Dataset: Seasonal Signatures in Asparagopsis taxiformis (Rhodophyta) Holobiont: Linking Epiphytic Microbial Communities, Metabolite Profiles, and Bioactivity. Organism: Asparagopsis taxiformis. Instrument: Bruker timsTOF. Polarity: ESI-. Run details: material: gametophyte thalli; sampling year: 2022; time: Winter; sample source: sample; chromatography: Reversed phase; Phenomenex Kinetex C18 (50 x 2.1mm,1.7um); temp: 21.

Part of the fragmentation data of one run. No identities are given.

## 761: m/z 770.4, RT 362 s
m/z	relative abundance
126.9	100
201.9	4
202.9	4
216.8	6
284.7	8
286.7	9
320.8	10
374.8	4
400.8	7
402.7	6
443.0	4
448.7	4
495.6	6
530.7	5
631.2	4

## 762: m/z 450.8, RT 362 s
m/z	relative abundance
126.9	100
158.8	9
160.8	39
162.8	12
242.8	14
372.7	10

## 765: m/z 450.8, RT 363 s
m/z	relative abundance
126.9	100
160.8	52
333.2	12
372.7	12

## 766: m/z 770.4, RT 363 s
m/z	relative abundance
126.9	100
138.9	4
200.9	20
202.9	18
284.7	10
286.7	16
288.7	12
320.8	5
320.8	5
321.8	6
322.8	6
344.8	5
400.8	10
402.7	9
450.7	5
480.0	5

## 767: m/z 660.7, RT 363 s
m/z	relative abundance
126.9	97
416.9	61
500.8	63
580.7	100

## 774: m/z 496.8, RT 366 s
m/z	relative abundance
126.9	100
288.8	80

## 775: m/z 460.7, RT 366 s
m/z	relative abundance
126.9	100
230.0	44
334.9	49

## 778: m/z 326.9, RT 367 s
m/z	relative abundance
326.9	100

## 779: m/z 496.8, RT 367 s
m/z	relative abundance
126.9	100

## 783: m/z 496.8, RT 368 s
m/z	relative abundance
126.9	59
286.8	100
288.8	71
497.2	43

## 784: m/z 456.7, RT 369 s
m/z	relative abundance
126.9	100

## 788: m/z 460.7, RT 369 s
m/z	relative abundance
126.9	100

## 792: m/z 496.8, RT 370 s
m/z	relative abundance
126.9	100
288.8	81
334.8	30

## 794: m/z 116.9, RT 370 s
m/z	relative abundance
116.9	100

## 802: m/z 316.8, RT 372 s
m/z	relative abundance
315.1	100

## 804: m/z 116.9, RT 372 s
m/z	relative abundance
100.9	100

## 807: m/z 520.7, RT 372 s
m/z	relative abundance
126.9	61
194.1	43
282.8	53
283.8	59
364.7	58
366.7	100

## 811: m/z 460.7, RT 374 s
m/z	relative abundance
126.9	100
253.1	100

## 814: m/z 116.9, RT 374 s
m/z	relative abundance
116.9	100

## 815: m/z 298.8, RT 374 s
m/z	relative abundance
221.1	100

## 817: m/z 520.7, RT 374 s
m/z	relative abundance
126.9	100
219.9	44
250.8	35
296.8	42
364.7	39

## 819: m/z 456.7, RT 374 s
m/z	relative abundance
235.7	100

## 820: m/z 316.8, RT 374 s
m/z	relative abundance
113.0	100

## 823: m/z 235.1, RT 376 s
m/z	relative abundance
177.1	36
235.1	100

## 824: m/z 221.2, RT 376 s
m/z	relative abundance
221.2	100

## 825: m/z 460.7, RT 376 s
m/z	relative abundance
113.0	100

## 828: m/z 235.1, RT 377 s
m/z	relative abundance
147.0	24
177.1	48
235.1	100

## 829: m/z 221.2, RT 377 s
m/z	relative abundance
221.2	100

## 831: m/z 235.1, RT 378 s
m/z	relative abundance
235.1	100

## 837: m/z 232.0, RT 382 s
m/z	relative abundance
155.0	21
168.1	67
232.0	100

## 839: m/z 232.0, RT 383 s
m/z	relative abundance
155.0	14
156.0	16
168.1	100
169.1	14
232.0	92

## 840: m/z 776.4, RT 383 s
m/z	relative abundance
126.9	80
214.9	39
216.9	29
400.7	30
414.7	45
452.7	36
465.6	44
477.7	42
479.7	78
526.6	29
598.6	41
776.4	37
776.4	100

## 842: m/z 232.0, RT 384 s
m/z	relative abundance
155.0	21
166.1	18
168.1	40
232.0	100

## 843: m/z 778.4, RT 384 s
m/z	relative abundance
126.9	78
216.9	46
400.7	62
479.6	63
522.7	39
526.6	58
533.3	60
732.4	45
776.4	46
776.4	47
778.4	100

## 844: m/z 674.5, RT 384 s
m/z	relative abundance
126.9	100
298.8	35
417.7	62
418.7	39
430.7	35
496.6	62
499.7	38
514.7	35

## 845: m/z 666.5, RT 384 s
m/z	relative abundance
126.9	86
504.6	72
584.8	100

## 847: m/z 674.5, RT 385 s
m/z	relative abundance
126.9	100
158.8	54
215.0	52
420.7	51
498.7	55
516.7	62

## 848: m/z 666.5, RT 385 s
m/z	relative abundance
126.9	100
307.9	66
424.7	63
478.9	68
666.5	66

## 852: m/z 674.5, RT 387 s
m/z	relative abundance
159.8	40
160.8	37
335.8	37
338.8	31
416.7	53
418.7	29
498.7	100
499.6	33
500.6	35
512.7	38
514.7	67
516.7	48
592.6	36

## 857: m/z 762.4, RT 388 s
m/z	relative abundance
126.9	47
172.8	22
216.8	19
396.8	16
398.8	16
442.7	17
476.7	37
478.7	64
480.7	32
554.6	24
556.6	58
558.6	22
636.5	64
637.5	26
638.5	100
640.5	26
